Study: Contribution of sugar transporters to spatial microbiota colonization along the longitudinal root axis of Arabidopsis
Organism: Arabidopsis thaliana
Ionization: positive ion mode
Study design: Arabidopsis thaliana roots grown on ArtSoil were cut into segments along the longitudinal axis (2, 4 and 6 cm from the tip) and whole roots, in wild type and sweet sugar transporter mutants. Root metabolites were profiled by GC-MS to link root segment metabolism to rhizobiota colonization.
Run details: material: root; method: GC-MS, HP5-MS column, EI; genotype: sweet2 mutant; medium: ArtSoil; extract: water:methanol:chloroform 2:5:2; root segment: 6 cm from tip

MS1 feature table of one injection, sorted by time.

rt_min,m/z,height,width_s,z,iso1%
17.19,365.2,2.0e3,1,1,40
17.19,235.0,1.7e3,2,1,28
17.20,334.1,7.1e3,2,-,-
17.20,335.1,4.0e3,2,1,33
17.20,172.1,3.8e3,2,-,-
17.20,189.0,2.5e3,2,-,-
17.20,305.1,2.4e3,2,-,-
17.20,364.2,2.0e3,2,-,-
17.20,393.1,2.0e3,2,-,-
17.20,173.0,1.9e3,2,-,-
17.29,295.1,1.6e3,2,-,-
17.29,355.1,6.4e3,2,1,34
17.29,221.0,5.6e3,2,-,-
17.29,281.0,5.5e3,2,1,31
17.29,431.1,2.4e3,2,1,41
17.29,357.0,2.3e3,2,1,28
17.29,222.0,1.6e3,2,-,-
17.29,429.1,6.6e3,2,1,42
17.29,340.9,2.2e3,2,-,-
17.32,123.1,1.6e3,2,-,-
17.33,284.2,5.7e3,2,1,25
17.33,152.1,2.8e3,2,-,-
17.33,70.0,2.6e3,2,-,-
17.37,361.1,2.3e3,2,1,38
17.38,331.1,1.7e3,2,-,-
17.38,218.1,1.2e4,2,1,25
17.39,117.1,8.6e3,2,-,-
17.39,116.0,3.9e3,2,-,-
17.39,161.0,2.3e3,2,-,-
17.39,118.0,1.7e3,2,-,-
17.39,101.0,1.9e3,2,-,-
17.55,393.1,2.0e3,1,1,36
17.56,203.1,4.8e3,2,-,-
17.56,216.1,1.6e3,2,-,-
17.58,98.0,2.6e3,2,-,-
17.58,85.0,2.3e3,3,-,-
17.62,291.0,1.8e3,3,-,-
17.62,205.1,2.7e3,3,-,-
17.62,165.0,2.3e3,2,-,-
17.62,156.0,1.5e3,3,-,-
